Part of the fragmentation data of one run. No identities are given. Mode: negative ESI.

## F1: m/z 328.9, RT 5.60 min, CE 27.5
206.4 [60]
231.1 [95]
267.4 [297]
268.4 [66]
285.3 [438]
297.1 [90]
300.2 [66]
309.3 [224]
310.3 [125]
311.3 [999]

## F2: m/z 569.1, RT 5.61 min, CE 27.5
283.2 [999]
284.2 [127]
407.1 [26]

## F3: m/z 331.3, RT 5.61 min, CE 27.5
313.2 [999]
314.3 [162]
331.3 [38]

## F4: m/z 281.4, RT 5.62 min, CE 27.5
165.2 [106]
225.1 [357]
253.4 [137]
262.1 [999]
263.3 [467]
265.0 [964]
281.4 [139]

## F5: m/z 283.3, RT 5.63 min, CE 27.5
163.2 [21]
265.2 [679]
266.3 [223]
283.3 [999]

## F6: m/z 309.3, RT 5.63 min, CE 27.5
183.2 [35]
195.2 [86]
211.1 [39]
222.3 [36]
265.5 [24]
276.0 [75]
291.3 [999]
292.4 [192]
295.4 [31]
309.2 [166]

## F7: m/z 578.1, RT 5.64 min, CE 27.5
431.3 [999]
457.3 [114]
515.7 [29]
516.4 [344]

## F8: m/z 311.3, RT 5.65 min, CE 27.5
111.0 [33]
155.1 [64]
170.2 [33]
183.2 [64]
279.3 [71]
289.8 [21]
292.3 [999]
293.3 [91]
311.2 [102]

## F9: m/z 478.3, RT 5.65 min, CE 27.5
281.3 [999]

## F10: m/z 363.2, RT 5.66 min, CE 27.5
271.2 [999]
289.2 [557]

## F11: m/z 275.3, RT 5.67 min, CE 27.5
177.0 [132]
231.2 [999]
257.2 [92]

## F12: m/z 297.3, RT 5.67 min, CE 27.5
204.2 [68]
243.5 [41]
253.8 [82]
267.1 [43]
268.2 [35]
278.7 [261]
279.3 [999]
280.4 [322]
282.2 [33]
297.3 [561]

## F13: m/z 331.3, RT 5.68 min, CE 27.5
313.3 [999]
314.3 [150]
331.3 [35]

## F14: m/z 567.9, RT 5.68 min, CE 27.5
407.3 [999]

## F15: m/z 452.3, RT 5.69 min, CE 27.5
255.2 [999]
256.2 [108]

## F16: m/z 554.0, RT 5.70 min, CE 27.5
407.3 [999]
433.3 [37]
504.4 [23]

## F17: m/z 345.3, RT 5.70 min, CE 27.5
313.3 [999]
314.3 [224]
331.2 [50]

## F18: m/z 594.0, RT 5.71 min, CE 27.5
433.3 [999]
459.3 [47]
500.2 [37]
518.3 [51]
531.5 [55]
532.3 [100]
548.5 [55]
549.4 [52]
550.6 [31]
575.5 [31]

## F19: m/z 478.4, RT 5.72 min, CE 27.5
281.3 [999]
282.3 [49]

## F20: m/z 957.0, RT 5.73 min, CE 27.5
281.2 [117]
478.3 [999]

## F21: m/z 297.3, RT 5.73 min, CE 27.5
146.9 [45]
201.9 [31]
215.3 [34]
253.2 [96]
254.2 [38]
279.3 [999]
280.1 [106]
282.4 [33]
294.4 [37]
297.3 [455]

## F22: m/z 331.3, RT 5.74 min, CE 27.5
313.3 [999]
314.3 [137]
331.2 [32]

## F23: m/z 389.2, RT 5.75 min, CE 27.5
271.3 [33]
297.2 [999]
315.2 [824]

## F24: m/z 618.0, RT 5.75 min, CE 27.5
197.1 [279]
299.6 [203]
317.0 [143]
380.3 [140]
408.2 [241]
498.5 [158]
542.0 [242]
555.3 [297]
599.6 [999]
600.6 [473]

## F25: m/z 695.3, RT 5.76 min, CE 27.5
257.2 [28]
277.2 [590]
278.2 [31]
302.3 [21]
320.3 [50]
392.2 [94]
417.2 [999]
418.2 [79]
435.2 [36]
477.3 [73]

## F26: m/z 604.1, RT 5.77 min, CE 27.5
285.2 [26]
457.2 [999]
483.3 [143]
528.5 [23]
542.2 [668]

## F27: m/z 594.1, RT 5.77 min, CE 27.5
311.3 [72]
433.4 [999]
459.4 [37]
500.3 [36]
518.4 [51]
532.3 [120]
562.5 [21]
565.5 [27]
575.4 [28]
576.4 [26]

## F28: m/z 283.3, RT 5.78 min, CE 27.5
82.9 [133]
135.1 [171]
159.2 [94]
173.9 [682]
187.1 [290]
189.1 [105]
199.1 [308]
263.1 [109]
265.1 [999]
266.3 [151]

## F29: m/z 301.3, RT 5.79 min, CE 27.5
203.0 [57]
257.1 [999]
283.2 [43]

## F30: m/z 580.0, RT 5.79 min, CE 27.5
433.2 [999]
459.2 [55]
518.4 [49]

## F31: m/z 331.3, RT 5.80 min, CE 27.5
313.3 [999]
314.3 [169]
331.3 [38]

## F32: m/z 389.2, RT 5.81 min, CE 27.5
271.3 [31]
297.2 [999]
315.1 [796]

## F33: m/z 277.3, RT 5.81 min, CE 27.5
179.2 [51]
233.1 [999]
234.2 [77]
257.1 [52]
259.2 [410]
260.2 [60]
275.2 [38]

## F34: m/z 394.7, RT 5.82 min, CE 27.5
138.9 [327]
306.2 [290]
335.1 [353]
338.2 [999]
349.2 [342]
351.4 [438]
354.4 [414]
362.4 [347]
376.2 [571]
377.3 [385]

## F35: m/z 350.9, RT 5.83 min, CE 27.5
233.2 [999]
259.2 [210]
277.2 [481]
335.2 [156]
336.2 [107]
337.2 [33]

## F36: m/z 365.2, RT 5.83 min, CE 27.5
273.1 [999]
291.2 [471]

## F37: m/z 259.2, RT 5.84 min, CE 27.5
81.0 [209]
83.0 [493]
97.0 [412]
109.0 [318]
159.0 [279]
203.1 [240]
231.2 [511]
239.2 [999]
240.1 [240]
241.3 [214]

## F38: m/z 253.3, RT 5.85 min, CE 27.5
97.1 [10]
135.9 [5]
156.0 [7]
183.5 [14]
209.1 [13]
223.9 [23]
225.1 [13]
235.2 [220]
236.2 [24]
253.1 [999]

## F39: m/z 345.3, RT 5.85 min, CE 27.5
313.3 [999]
314.4 [201]
331.3 [52]

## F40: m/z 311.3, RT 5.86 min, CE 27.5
163.1 [26]
183.0 [227]
184.1 [30]
196.9 [35]
198.0 [31]
267.4 [21]
291.8 [145]
293.3 [999]
294.3 [211]
311.3 [302]

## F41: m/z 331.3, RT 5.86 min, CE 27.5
313.3 [999]
314.3 [165]
331.3 [35]

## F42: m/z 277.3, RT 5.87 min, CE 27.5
179.1 [49]
205.1 [31]
233.2 [999]
257.2 [57]
259.2 [326]
260.1 [25]
275.2 [44]

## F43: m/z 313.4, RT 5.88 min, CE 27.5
227.0 [22]
249.3 [26]
270.2 [25]
294.3 [999]
295.3 [726]
296.3 [77]

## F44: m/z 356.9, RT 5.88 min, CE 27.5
227.2 [44]
243.2 [53]
295.2 [180]
310.5 [52]
312.4 [87]
313.3 [999]
314.5 [89]
325.2 [93]
339.3 [129]
341.3 [50]

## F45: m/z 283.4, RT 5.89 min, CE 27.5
135.0 [131]
174.1 [154]
187.2 [100]
222.8 [79]
239.2 [98]
263.5 [120]
264.5 [114]
265.3 [999]
266.3 [214]
283.3 [870]

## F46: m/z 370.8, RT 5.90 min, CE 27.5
253.3 [479]
311.2 [188]
312.2 [279]
313.3 [291]
327.3 [157]
351.4 [144]
352.3 [163]
353.3 [999]
354.3 [241]
370.5 [175]

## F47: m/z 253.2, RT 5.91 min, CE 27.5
95.0 [11]
97.1 [11]
127.0 [6]
235.3 [308]
236.3 [47]
253.3 [999]

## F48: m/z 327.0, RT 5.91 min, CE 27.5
182.9 [96]
184.0 [170]
185.0 [119]
281.2 [107]
283.3 [817]
294.1 [96]
295.4 [114]
308.2 [142]
309.2 [999]
310.3 [101]

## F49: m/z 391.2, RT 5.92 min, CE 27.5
299.2 [999]
317.2 [449]

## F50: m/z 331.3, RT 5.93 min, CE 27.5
313.3 [999]
314.3 [169]
331.2 [37]

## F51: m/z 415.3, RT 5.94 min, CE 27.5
297.3 [105]
323.2 [932]
341.2 [999]
371.2 [36]

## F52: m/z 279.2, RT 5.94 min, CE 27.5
234.3 [25]
243.1 [35]
259.1 [56]
261.2 [999]
262.3 [132]

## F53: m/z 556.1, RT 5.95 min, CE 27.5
409.2 [999]
435.2 [40]

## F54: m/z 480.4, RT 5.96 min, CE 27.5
408.5 [121]
409.4 [999]
421.3 [26]
423.1 [84]
424.3 [708]
425.3 [117]
437.4 [44]

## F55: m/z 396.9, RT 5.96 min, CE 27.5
255.2 [219]
287.2 [161]
341.4 [163]
351.5 [249]
353.3 [223]
354.2 [138]
366.3 [333]
369.1 [999]
370.2 [225]
395.4 [291]

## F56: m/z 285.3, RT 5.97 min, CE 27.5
83.0 [58]
123.1 [60]
159.2 [70]
161.0 [63]
174.1 [742]
189.1 [128]
201.2 [155]
265.2 [110]
267.1 [999]
268.2 [216]

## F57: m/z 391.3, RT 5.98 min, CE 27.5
299.2 [999]
317.2 [353]

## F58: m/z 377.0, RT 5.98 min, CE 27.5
259.2 [999]
285.2 [264]
303.1 [905]

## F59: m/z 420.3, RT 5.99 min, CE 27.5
312.4 [210]
326.0 [255]
327.4 [533]
329.1 [180]
345.2 [397]
375.5 [180]
377.1 [187]
378.2 [254]
387.2 [999]
401.3 [381]

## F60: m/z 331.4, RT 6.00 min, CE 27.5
313.3 [999]
314.2 [146]
331.2 [34]

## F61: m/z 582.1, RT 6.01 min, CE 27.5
435.4 [999]
461.3 [34]

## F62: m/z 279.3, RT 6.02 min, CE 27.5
243.0 [29]
244.1 [24]
259.1 [82]
261.2 [999]
262.1 [227]

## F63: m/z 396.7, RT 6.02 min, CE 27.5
287.1 [146]
340.3 [143]
351.2 [408]
355.2 [289]
363.4 [160]
367.4 [338]
368.4 [357]
369.2 [999]
377.2 [509]
378.4 [102]

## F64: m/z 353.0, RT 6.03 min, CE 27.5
235.3 [175]
279.0 [227]
307.4 [152]
311.3 [115]
335.5 [117]
336.3 [818]
337.2 [999]
338.3 [90]
347.2 [153]
353.3 [80]

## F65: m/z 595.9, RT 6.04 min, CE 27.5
279.3 [54]
329.5 [55]
435.3 [236]
463.3 [913]
464.3 [372]
505.3 [999]
506.3 [286]
564.6 [75]
566.7 [62]
578.5 [114]

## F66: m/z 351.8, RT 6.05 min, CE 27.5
223.2 [28]
293.3 [32]
295.0 [50]
321.3 [70]
323.1 [209]
333.3 [29]
335.2 [874]
336.2 [999]
337.3 [317]
347.1 [76]

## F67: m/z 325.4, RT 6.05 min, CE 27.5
183.0 [612]
184.1 [203]
197.1 [126]
279.3 [220]
281.3 [59]
297.5 [294]
306.4 [61]
307.4 [999]
308.4 [181]
325.3 [248]

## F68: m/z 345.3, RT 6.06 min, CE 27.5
313.3 [999]
314.3 [145]
331.2 [31]

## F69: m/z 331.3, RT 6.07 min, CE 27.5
313.3 [999]
314.3 [238]
331.3 [44]

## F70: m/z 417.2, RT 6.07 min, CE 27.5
325.3 [417]
343.2 [999]

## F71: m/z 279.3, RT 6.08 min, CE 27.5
243.2 [27]
259.3 [43]
261.2 [999]
262.2 [160]
279.5 [42]

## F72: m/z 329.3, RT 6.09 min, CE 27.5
231.2 [88]
251.2 [30]
285.2 [999]
286.2 [80]
311.2 [73]
312.3 [20]

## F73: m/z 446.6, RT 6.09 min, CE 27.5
191.1 [99]
295.3 [43]
313.3 [999]
314.3 [202]
315.3 [48]
415.4 [320]
416.5 [88]
417.4 [42]
427.4 [118]
428.3 [45]

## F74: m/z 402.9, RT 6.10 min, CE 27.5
148.9 [88]
284.3 [53]
285.3 [456]
311.3 [159]
313.3 [992]
329.2 [489]
331.3 [36]
347.3 [42]
387.3 [999]
388.4 [59]

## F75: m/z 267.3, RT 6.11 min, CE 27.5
97.1 [33]
169.3 [26]
180.4 [15]
189.0 [15]
221.6 [23]
222.2 [26]
223.2 [52]
249.2 [538]
250.2 [62]
267.2 [999]

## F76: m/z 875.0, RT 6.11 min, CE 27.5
741.7 [999]
742.7 [563]
743.7 [227]
813.7 [28]

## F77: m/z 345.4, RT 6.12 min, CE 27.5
313.3 [999]
314.4 [235]
331.3 [50]

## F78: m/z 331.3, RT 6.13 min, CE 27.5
313.3 [999]
314.4 [233]
331.3 [47]

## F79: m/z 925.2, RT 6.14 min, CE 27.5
487.1 [80]
494.2 [39]
663.2 [345]
664.2 [73]
837.3 [999]
838.1 [187]
863.8 [60]
895.1 [25]
903.6 [95]

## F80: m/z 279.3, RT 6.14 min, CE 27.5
97.1 [25]
234.3 [87]
235.0 [21]
243.2 [23]
259.3 [28]
261.1 [999]
262.1 [218]
276.2 [35]
279.4 [27]

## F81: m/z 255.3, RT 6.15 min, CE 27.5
179.0 [8]
198.9 [7]
210.3 [37]
211.2 [20]
222.2 [10]
223.9 [9]
236.5 [67]
237.2 [195]
238.1 [23]
255.2 [999]

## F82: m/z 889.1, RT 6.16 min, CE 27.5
726.7 [32]
740.6 [999]
741.6 [427]
766.7 [178]
767.6 [187]
768.6 [38]
811.7 [48]
825.7 [100]
826.7 [93]
856.7 [44]

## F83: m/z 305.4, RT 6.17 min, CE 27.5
207.2 [70]
260.6 [111]
261.3 [999]
262.3 [85]
277.0 [36]
285.3 [66]
286.3 [77]
287.2 [432]
288.3 [55]
303.3 [81]

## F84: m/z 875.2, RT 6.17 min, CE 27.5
741.6 [999]
742.7 [540]
743.7 [224]

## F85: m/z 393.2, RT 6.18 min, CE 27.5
301.3 [198]
319.3 [999]

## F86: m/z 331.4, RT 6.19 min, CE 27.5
313.3 [999]
314.3 [160]
331.2 [29]

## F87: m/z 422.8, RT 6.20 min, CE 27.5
305.3 [87]
313.3 [131]
351.2 [70]
366.4 [75]
379.3 [282]
390.3 [74]
391.3 [999]
403.4 [110]
404.4 [122]
405.3 [638]

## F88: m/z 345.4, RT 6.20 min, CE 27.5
313.2 [999]
314.2 [181]
331.3 [45]

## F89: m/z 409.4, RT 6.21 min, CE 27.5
335.2 [999]
336.2 [263]
349.3 [35]
352.3 [70]
390.6 [21]
391.2 [328]
392.3 [108]

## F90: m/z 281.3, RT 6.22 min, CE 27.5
95.1 [60]
97.1 [55]
179.2 [60]
245.5 [70]
250.9 [82]
261.3 [79]
262.3 [358]
263.3 [999]
264.1 [61]
281.3 [750]

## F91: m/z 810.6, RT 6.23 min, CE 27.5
367.5 [62]
564.5 [22]
600.8 [29]
648.7 [999]
649.7 [54]
708.3 [25]
731.3 [36]
749.3 [59]
789.2 [49]

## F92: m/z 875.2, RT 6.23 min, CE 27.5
741.8 [999]
742.7 [527]
743.7 [197]
813.6 [29]

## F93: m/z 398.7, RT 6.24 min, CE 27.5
185.8 [83]
279.3 [75]
280.8 [87]
291.0 [145]
331.3 [999]
337.5 [67]
355.4 [143]
370.3 [281]
380.0 [60]
398.4 [71]

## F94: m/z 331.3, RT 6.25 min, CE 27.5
313.3 [999]
314.3 [155]
331.3 [34]

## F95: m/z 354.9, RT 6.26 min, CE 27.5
263.4 [110]
280.3 [112]
295.0 [344]
296.1 [71]
297.0 [66]
310.5 [222]
311.2 [999]
320.2 [108]
327.7 [92]
337.7 [92]

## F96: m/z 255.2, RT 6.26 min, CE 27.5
136.9 [8]
138.9 [9]
192.9 [19]
208.1 [7]
210.1 [13]
211.0 [10]
236.5 [20]
237.2 [184]
238.3 [29]
255.2 [999]

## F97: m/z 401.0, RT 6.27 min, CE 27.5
295.0 [716]
296.0 [42]
400.8 [999]

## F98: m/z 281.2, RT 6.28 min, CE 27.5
127.0 [54]
175.9 [116]
221.3 [51]
236.7 [298]
250.9 [213]
262.2 [501]
263.2 [999]
264.3 [395]
267.1 [78]
281.4 [693]

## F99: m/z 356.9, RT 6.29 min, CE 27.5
189.0 [33]
275.9 [21]
294.9 [999]
310.9 [72]
311.9 [264]
312.7 [769]
314.1 [34]
333.7 [27]
347.6 [35]

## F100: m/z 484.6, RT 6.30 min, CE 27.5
378.9 [32]
400.9 [77]
440.9 [999]
458.9 [29]
463.6 [30]

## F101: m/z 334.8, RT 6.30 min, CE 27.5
294.8 [999]
296.0 [30]

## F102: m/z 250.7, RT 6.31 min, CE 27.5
94.0 [67]
179.0 [155]
189.0 [286]
205.9 [183]
206.7 [999]
207.9 [114]
220.3 [53]
233.0 [88]
235.0 [194]
240.6 [31]

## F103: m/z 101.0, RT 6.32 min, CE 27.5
56.9 [239]
101.0 [999]

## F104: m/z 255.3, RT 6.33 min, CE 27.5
141.9 [49]
184.0 [57]
195.2 [57]
196.8 [47]
199.1 [101]
211.2 [160]
227.2 [50]
236.9 [353]
238.0 [177]
255.2 [999]

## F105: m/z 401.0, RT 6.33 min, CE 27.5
294.9 [715]
295.9 [32]
357.0 [23]
378.0 [40]
383.1 [29]
386.9 [25]
400.9 [999]

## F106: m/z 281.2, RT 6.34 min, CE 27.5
183.0 [138]
218.6 [107]
234.6 [96]
235.6 [169]
237.0 [999]
248.7 [196]
262.2 [167]
263.2 [774]
264.0 [107]
281.2 [206]

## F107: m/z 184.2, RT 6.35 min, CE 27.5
69.0 [146]
89.0 [784]
97.0 [102]
139.0 [999]
140.0 [265]
141.0 [422]
155.1 [185]
165.1 [566]
166.1 [180]
167.0 [147]

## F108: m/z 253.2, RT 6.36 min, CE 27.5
191.0 [144]
195.2 [187]
208.1 [96]
208.9 [193]
214.3 [96]
234.0 [208]
234.9 [999]
235.6 [92]
252.8 [90]
253.4 [401]

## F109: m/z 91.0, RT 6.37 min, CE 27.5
59.0 [52]
71.0 [49]
89.0 [22]
90.9 [999]

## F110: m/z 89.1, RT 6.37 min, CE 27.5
88.0 [65]
88.9 [999]

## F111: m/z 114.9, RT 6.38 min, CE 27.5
59.0 [10]
70.9 [68]
97.0 [11]
114.9 [999]

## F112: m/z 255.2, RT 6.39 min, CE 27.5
211.2 [41]
236.2 [67]
236.9 [999]
237.9 [58]
255.1 [266]

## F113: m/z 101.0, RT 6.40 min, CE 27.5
56.9 [68]
100.9 [999]

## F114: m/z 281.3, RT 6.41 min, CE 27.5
149.0 [96]
227.1 [108]
236.6 [949]
237.3 [265]
258.1 [167]
261.9 [135]
262.9 [999]
263.9 [239]
272.1 [182]
281.0 [281]

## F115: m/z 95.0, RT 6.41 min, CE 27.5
94.3 [107]
95.0 [999]

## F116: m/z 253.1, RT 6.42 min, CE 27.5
183.5 [25]
208.9 [29]
225.4 [23]
234.1 [112]
235.0 [999]
236.0 [79]
243.9 [59]
253.0 [175]

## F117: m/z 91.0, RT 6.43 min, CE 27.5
59.0 [46]
70.9 [69]
89.0 [44]
90.9 [999]

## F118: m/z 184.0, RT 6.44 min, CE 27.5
57.1 [173]
69.0 [184]
89.0 [567]
96.9 [190]
139.0 [861]
141.1 [156]
155.1 [197]
165.0 [999]
165.9 [154]
167.0 [158]

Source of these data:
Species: Rattus norvegicus
Acquired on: Thermo Q Exactive Orbitrap
Study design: Study of cerebral metabolite pools in rat brain after acute cocaine injection and after withdrawal following repeated cocaine, compared with controls.
Material: brain tissue
Method: negative mode, reversed phase C18-PFP
Sample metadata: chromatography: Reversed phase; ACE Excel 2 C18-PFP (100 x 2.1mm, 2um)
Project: Cocaine administration and withdrawal
Repository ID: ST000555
